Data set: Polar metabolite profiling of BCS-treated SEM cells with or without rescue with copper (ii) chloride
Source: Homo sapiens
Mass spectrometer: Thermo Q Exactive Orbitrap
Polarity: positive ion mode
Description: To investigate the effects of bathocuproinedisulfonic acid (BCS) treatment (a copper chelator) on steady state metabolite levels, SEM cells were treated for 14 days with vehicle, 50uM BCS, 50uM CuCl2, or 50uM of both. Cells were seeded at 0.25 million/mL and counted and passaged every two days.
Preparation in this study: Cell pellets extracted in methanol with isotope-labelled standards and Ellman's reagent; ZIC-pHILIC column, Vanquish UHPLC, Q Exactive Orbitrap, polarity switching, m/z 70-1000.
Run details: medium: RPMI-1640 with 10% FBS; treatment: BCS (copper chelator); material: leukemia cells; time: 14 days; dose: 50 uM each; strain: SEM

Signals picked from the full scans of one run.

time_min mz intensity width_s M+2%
8.55 142.134 1.2e5 58 -
8.55 153.066 1.0e5 27 -
8.55 139.018 9.7e4 16 -
8.55 367.092 7.9e4 14 -
8.55 193.159 7.3e4 14 -
8.55 137.096 6.9e4 12 -
8.55 115.075 6.7e4 18 -
8.55 267.084 6.5e4 8 -
8.58 563.108 6.0e5 12 -
8.58 183.076 2.3e5 15 -
8.58 239.149 1.7e5 108 -
8.58 302.086 1.6e5 10 -
8.58 205.118 1.5e5 15 -
8.58 146.081 1.4e5 30 -
8.58 261.072 1.4e5 13 -
8.58 187.108 1.3e5 12 -
8.58 506.256 1.2e5 71 -
8.58 344.107 8.7e4 6 -
8.60 293.010 7.9e5 21 -
8.60 211.019 5.8e5 21 -
8.60 348.068 3.3e5 7 -
8.60 292.014 2.7e5 7 -
8.60 370.986 2.3e5 10 -
8.60 191.103 2.1e5 12 -
8.60 308.984 1.6e5 22 -
8.60 226.993 1.6e5 19 -
8.60 415.083 1.2e5 12 -
8.60 346.123 1.1e5 9 -
8.60 158.118 8.2e4 16 -
8.63 255.059 3.4e5 12 -
8.63 467.043 2.7e5 7 -
8.63 429.169 1.5e5 6 -
8.63 466.046 1.5e5 18 -
8.63 366.031 1.4e5 16 -
8.63 287.058 1.4e5 15 -
8.63 461.091 9.8e4 6 -
8.63 272.076 8.9e4 10 -
8.63 174.112 6.1e4 15 -
8.65 288.055 6.4e5 16 -
8.65 407.109 2.2e5 7 -
8.65 393.102 2.1e5 12 -
8.65 371.048 1.7e5 13 -
8.65 175.090 1.4e5 83 -
8.65 414.123 1.3e5 9 -
8.65 141.091 1.1e5 74 -
8.65 188.129 8.8e4 19 -
8.65 156.138 7.8e4 22 -
8.68 379.043 6.9e5 10 -
8.68 385.051 6.4e5 15 -
8.68 379.029 6.4e5 9 -
8.68 362.073 6.3e5 10 -
8.68 197.056 5.8e5 10 -
8.68 459.150 4.8e5 7 -
8.68 305.067 3.3e5 7 -
8.68 441.170 3.2e5 6 -
8.68 167.045 3.0e5 10 -
8.68 185.056 2.9e5 12 -
8.68 464.159 2.1e5 7 -
8.68 378.046 2.0e5 10 -
8.68 476.105 1.7e5 10 -
8.68 470.061 1.5e5 7 -
8.68 521.119 1.5e5 12 -
8.68 401.212 1.1e5 21 -
8.68 328.109 1.1e5 77 -
8.68 91.054 9.8e4 257 -
8.68 290.268 9.1e4 73 -
8.68 213.094 9.0e4 22 -
8.68 173.092 7.5e4 19 -
8.68 256.081 7.4e4 7 -
8.70 133.063 6.1e5 7 -
8.70 357.118 5.8e5 9 -
8.70 124.073 5.3e5 10 -
8.70 106.086 4.6e5 25 -
8.70 149.044 4.4e5 9 -
8.70 397.039 3.6e5 9 -
8.70 100.112 3.3e5 27 -
8.70 366.131 3.1e5 10 -
8.70 374.073 3.0e5 7 -
8.70 196.064 3.0e5 12 -
8.70 475.017 2.5e5 9 -
8.70 156.077 2.4e5 13 -
8.70 193.143 2.1e5 752 -
8.70 179.037 1.8e5 9 -
8.70 462.088 1.6e5 12 -
8.70 332.146 1.6e5 10 -
8.70 357.059 1.3e5 9 -
8.70 649.048 1.3e5 6 -
8.70 536.108 1.2e5 7 -
8.70 295.211 1.1e5 22 -
8.70 127.075 7.0e4 19 -
8.70 293.174 6.8e4 13 -
8.73 537.101 3.9e5 12 -
8.73 184.081 3.6e5 9 -
8.73 471.149 3.4e5 7 -
8.73 306.098 3.2e5 10 -
8.73 343.152 3.0e5 10 -
8.73 131.331 1.9e5 9 -
8.73 290.134 1.9e5 10 -
8.73 132.806 1.8e5 9 -
8.73 401.024 1.7e5 13 -
8.73 357.047 1.4e5 6 -
8.73 377.052 1.4e5 15 -
8.73 235.169 1.3e5 19 -
8.73 128.107 1.1e5 152 -
8.73 323.077 1.1e5 9 -
8.73 390.059 1.0e5 15 -
8.73 296.096 8.7e4 6 -
8.73 198.149 8.6e4 27 -
8.73 408.111 8.4e4 10 -
8.73 345.079 8.3e4 13 -
8.73 395.002 7.2e4 6 -
8.73 155.081 6.4e4 16 -
8.75 430.134 2.9e5 7 -
8.75 565.996 2.8e5 12 -
8.75 384.054 1.8e5 12 -
8.75 452.320 1.5e5 122 -
8.75 152.016 1.4e5 30 -
8.75 426.123 1.4e5 9 -
8.75 434.142 1.2e5 7 -
8.75 186.149 9.2e4 12 -
8.75 419.021 9.2e4 12 -
8.75 524.160 8.9e4 7 -
8.75 71.072 8.6e4 15 -
8.75 336.325 8.6e4 31 -
8.77 133.073 3.3e5 6 -
8.77 150.128 3.3e5 220 -
8.77 132.082 2.3e5 7 -
8.77 612.976 1.5e5 10 -
8.77 239.128 1.1e5 74 -
8.77 306.128 9.6e4 12 -
8.77 186.124 9.5e4 24 -
8.77 421.321 9.4e4 52 -
8.77 400.242 8.2e4 18 -
8.77 161.096 8.0e4 18 -
8.77 179.064 7.3e4 28 -
8.80 135.095 3.4e5 9 -
8.80 98.984 3.0e5 6 -
8.80 86.096 2.8e5 12 -
8.80 676.057 2.5e5 9 -
8.80 164.092 2.5e5 16 -
8.80 71.073 1.9e5 9 -
8.80 309.129 1.6e5 13 -
8.80 123.117 1.3e5 44 -
8.80 161.107 1.1e5 43 -
8.80 131.118 9.7e4 9 -
8.80 195.088 9.4e4 16 -
8.82 104.107 6.0e5 15 -
8.82 432.142 3.4e5 13 -
8.82 91.058 2.7e5 15 -
8.82 256.107 2.4e5 10 -
8.82 260.135 2.3e5 12 -
8.82 454.124 2.1e5 9 -
8.82 375.197 1.9e5 10 -
8.82 221.018 1.5e5 7 -
8.82 287.076 1.4e5 12 -
8.82 360.075 1.0e5 9 -
8.82 431.145 8.6e4 7 -
8.82 213.087 8.1e4 25 -
8.82 71.085 6.4e4 13 -
8.85 296.065 4.4e5 10 -
8.85 515.212 1.9e5 6 -
8.85 118.065 1.2e5 48 -
8.85 103.955 9.3e4 46 -
8.85 120.044 8.3e4 9 -
8.85 664.454 8.0e4 42 -
8.85 522.251 7.4e4 15 -
8.85 75.055 7.1e4 18 -
8.85 187.096 6.8e4 15 -
8.87 284.106 4.1e5 10 -
8.87 361.086 1.8e5 10 -
8.87 316.161 1.6e5 6 -
8.87 252.127 1.2e5 15 -
8.87 93.059 1.1e5 7 -
8.87 438.219 1.0e5 71 -
8.87 428.383 9.8e4 10 -
8.87 396.197 8.0e4 27 -
8.87 138.055 7.5e4 16 -
8.87 445.175 6.8e4 21 -
8.87 176.080 6.7e4 10 -
8.90 362.083 7.2e5 12 -
8.90 294.108 3.1e5 12 -
8.90 175.072 2.9e5 10 -
8.90 345.075 2.3e5 21 -
8.90 345.055 2.0e5 12 -
8.90 414.063 1.5e5 7 -
8.90 214.180 1.2e5 73 -
8.90 237.169 1.2e5 139 -
8.90 283.109 1.1e5 6 -
8.90 302.243 8.8e4 18 -
8.90 235.153 7.9e4 15 -
8.90 457.303 6.3e4 15 -
8.92 688.107 1.8e5 9 -
8.92 164.067 1.3e5 46 -
8.92 333.569 1.2e5 9 -
8.92 237.196 1.1e5 43 -
8.92 543.976 1.0e5 15 -
8.92 484.106 8.2e4 12 -
8.92 461.206 8.1e4 43 -
8.92 313.175 8.1e4 9 -
8.92 202.071 8.1e4 12 -
8.92 136.105 6.6e4 13 -
8.95 222.097 2.1e5 10 -
8.95 581.008 1.1e5 16 -
8.95 243.097 1.1e5 12 -
8.95 226.071 9.3e4 13 -
8.95 357.078 9.2e4 12 -
8.95 198.185 8.5e4 45 -
8.95 156.102 7.7e4 46 -
8.95 194.102 7.1e4 10 -
8.95 142.123 6.7e4 16 -
8.97 228.111 7.9e5 10 -
8.97 376.050 2.8e5 9 -
8.97 194.052 2.1e5 10 -
8.97 273.018 1.6e5 10 -
8.97 281.139 1.4e5 62 -
8.97 381.145 1.3e5 10 -
8.97 367.092 1.1e5 13 -
8.97 182.052 9.4e4 10 -
8.97 275.088 8.7e4 10 -
8.97 521.994 8.6e4 10 -
8.97 266.064 8.0e4 9 -
8.97 165.091 7.9e4 19 -
8.97 188.129 7.8e4 42 -
8.97 74.014 7.4e4 6 -
9.00 523.048 6.6e5 10 -
9.00 398.031 6.1e5 12 -
9.00 339.107 5.5e5 7 -
9.00 501.065 4.4e5 7 -
9.00 167.048 3.7e5 12 -
9.00 312.092 3.7e5 12 -
9.00 626.076 2.4e5 9 -
9.00 405.208 2.2e5 12 -
9.00 236.076 1.9e5 9 -
9.00 525.044 1.5e5 9 -
9.00 539.022 1.1e5 7 -
9.00 330.008 1.1e5 70 -
9.00 178.071 9.8e4 7 -
9.00 395.993 9.6e4 149 -
9.00 186.087 8.6e4 19 -
9.00 268.102 8.3e4 10 -
9.00 237.108 7.9e4 9 -
9.00 441.269 7.5e4 15 -
9.00 201.087 6.4e4 13 -
9.02 101.071 6.1e5 4 -
9.02 143.048 2.6e5 12 -
9.02 108.011 2.3e5 13 -
9.02 127.021 2.3e5 12 -
9.02 72.081 2.1e5 12 -
9.02 420.014 1.4e5 12 -
9.02 253.032 1.4e5 7 -
9.02 795.053 1.3e5 9 -
9.02 172.097 9.7e4 13 -
9.05 88.112 7.1e5 16 -
9.05 110.027 6.1e5 10 -
9.05 177.160 5.0e5 65 -
9.05 169.986 4.9e5 21 -
9.05 193.159 1.1e5 30 -
9.05 129.147 8.8e4 31 -
9.05 381.169 7.3e4 16 -
9.05 681.476 7.2e4 18 -
9.05 137.071 6.8e4 16 -
9.05 370.166 6.5e4 16 -
9.07 522.120 2.1e5 6 -
9.07 192.040 1.8e5 21 -
9.07 176.066 1.1e5 7 -
9.07 158.081 6.5e4 13 -
9.10 130.056 5.1e5 15 -
9.10 147.084 4.9e5 15 -
9.10 316.125 3.5e5 10 -
9.10 249.185 1.6e5 71 -
9.10 172.170 1.3e5 24 -
9.10 147.124 8.8e4 10 -
9.10 173.165 8.1e4 19 -
9.10 144.066 7.4e4 13 -
9.10 356.278 7.4e4 15 -
9.10 293.174 6.4e4 9 -
9.12 205.129 7.1e5 12 -
9.12 316.054 2.6e5 6 -
9.12 164.143 2.2e5 57 -
9.12 120.056 1.7e5 56 -
9.12 117.091 1.6e5 54 -
9.12 159.113 1.1e5 27 -
9.12 85.028 1.1e5 10 -
9.12 111.055 9.3e4 117 -
9.12 245.194 8.9e4 27 -
9.12 111.117 7.9e4 27 -
9.12 119.086 7.3e4 25 -
9.15 293.145 7.8e5 9 -
9.15 152.032 4.1e5 10 -
9.15 173.044 2.7e5 13 -
9.15 83.060 2.6e5 160 -
9.15 426.046 2.5e5 10 -
9.15 370.051 2.1e5 13 -
9.15 130.774 1.7e5 9 -
9.15 129.332 1.6e5 13 -
9.15 542.068 1.3e5 9 -
9.15 328.010 1.2e5 36 -
9.15 203.062 1.1e5 61 -
9.15 315.114 1.1e5 7 -
9.15 193.134 1.1e5 68 -
9.15 112.039 1.1e5 18 -
9.15 247.088 1.0e5 12 -
9.15 75.031 1.0e5 10 -
9.15 133.101 1.0e5 33 -
9.15 156.138 9.3e4 21 -
9.15 136.076 9.0e4 27 -
9.15 103.131 9.0e4 12 -
9.15 207.014 8.9e4 9 -
9.15 185.154 7.2e4 24 -
9.17 151.048 7.5e5 10 -
9.17 136.062 5.2e5 16 -
9.17 185.032 4.6e5 12 -
9.17 85.052 1.6e5 10 -
9.17 315.127 1.6e5 9 -
9.17 215.074 1.1e5 33 -
9.17 809.517 9.6e4 16 -
9.17 73.789 9.5e4 10 -
9.17 195.138 9.0e4 12 -
9.19 191.040 5.7e5 10 -
9.19 225.054 3.8e5 15 -
9.19 358.163 3.2e5 12 -
9.19 73.790 2.2e5 10 -
9.19 130.772 1.5e5 15 -
9.19 367.003 1.1e5 45 -
9.19 102.091 1.1e5 45 -
9.19 144.102 7.7e4 15 -
9.19 126.055 6.9e4 19 -
9.19 129.091 6.3e4 18 -
9.22 686.092 5.2e5 10 -
9.22 332.561 4.5e5 10 -
9.22 216.063 4.0e5 10 -
9.22 347.057 2.2e5 18 -
9.22 309.226 1.8e5 46 -
9.22 428.020 1.5e5 28 -
9.22 130.032 1.2e5 15 -
9.22 280.162 1.2e5 73 -
9.22 212.165 1.1e5 74 -
9.22 758.214 8.8e4 13 -
9.22 194.102 8.5e4 12 -
9.22 401.986 7.4e4 37 -
9.22 186.149 7.3e4 9 -
9.22 247.226 7.3e4 13 -
9.24 123.055 4.0e5 16 -
9.24 190.119 2.3e5 12 -
9.24 220.081 2.2e5 15 -
9.24 80.049 1.4e5 30 -
9.24 233.174 1.3e5 31 -
9.24 172.097 8.7e4 25 -
9.24 277.053 6.8e4 10 -
9.27 133.054 1.3e5 9 -
9.27 388.341 6.8e4 16 -
9.29 285.069 4.2e5 10 -
9.29 247.093 2.2e5 13 -
9.29 457.129 1.6e5 9 -
9.29 176.092 1.2e5 22 -
9.29 309.065 7.1e4 7 -
9.32 249.108 6.7e5 30 -
9.32 177.025 6.2e5 13 -
9.32 245.077 3.5e5 21 -
9.32 171.017 3.1e5 13 -
9.32 134.058 2.0e5 13 -
9.32 287.083 1.3e5 10 -
9.32 272.172 1.2e5 27 -
9.32 265.114 9.9e4 10 -
9.32 227.066 8.7e4 6 -
9.32 389.177 8.0e4 9 -
9.32 367.092 7.8e4 21 -
9.32 182.027 7.7e4 18 -
9.32 428.138 7.4e4 9 -
9.34 74.023 2.3e5 12 -
9.34 211.038 1.6e5 10 -
9.34 254.086 1.1e5 24 -
9.34 192.999 1.0e5 12 -
9.34 321.078 9.2e4 10 -
9.34 259.042 9.1e4 12 -
9.34 433.094 9.0e4 18 -
9.34 303.060 8.7e4 7 -
9.34 261.242 7.2e4 13 -
9.34 324.070 6.5e4 6 -
9.37 191.066 3.7e5 15 -
9.37 473.118 2.7e5 9 -
9.37 176.103 7.2e4 9 -
9.37 173.056 7.0e4 10 -
9.37 266.063 6.2e4 12 -
9.39 263.074 5.6e5 10 -
9.39 164.055 4.1e5 16 -
9.39 233.077 3.9e5 13 -
9.39 347.071 1.8e5 16 -
9.39 361.171 1.5e5 10 -
9.39 238.091 1.5e5 24 -
9.39 146.045 9.0e4 15 -
9.39 247.045 9.0e4 9 -
9.39 192.087 6.0e4 12 -
9.42 86.060 7.2e5 12 -
9.42 87.044 6.6e5 12 -
9.42 212.053 5.3e5 7 -
9.42 172.060 3.0e5 12 -
9.42 188.103 1.4e5 27 -
9.42 199.071 1.3e5 15 -
9.42 209.003 7.0e4 6 -
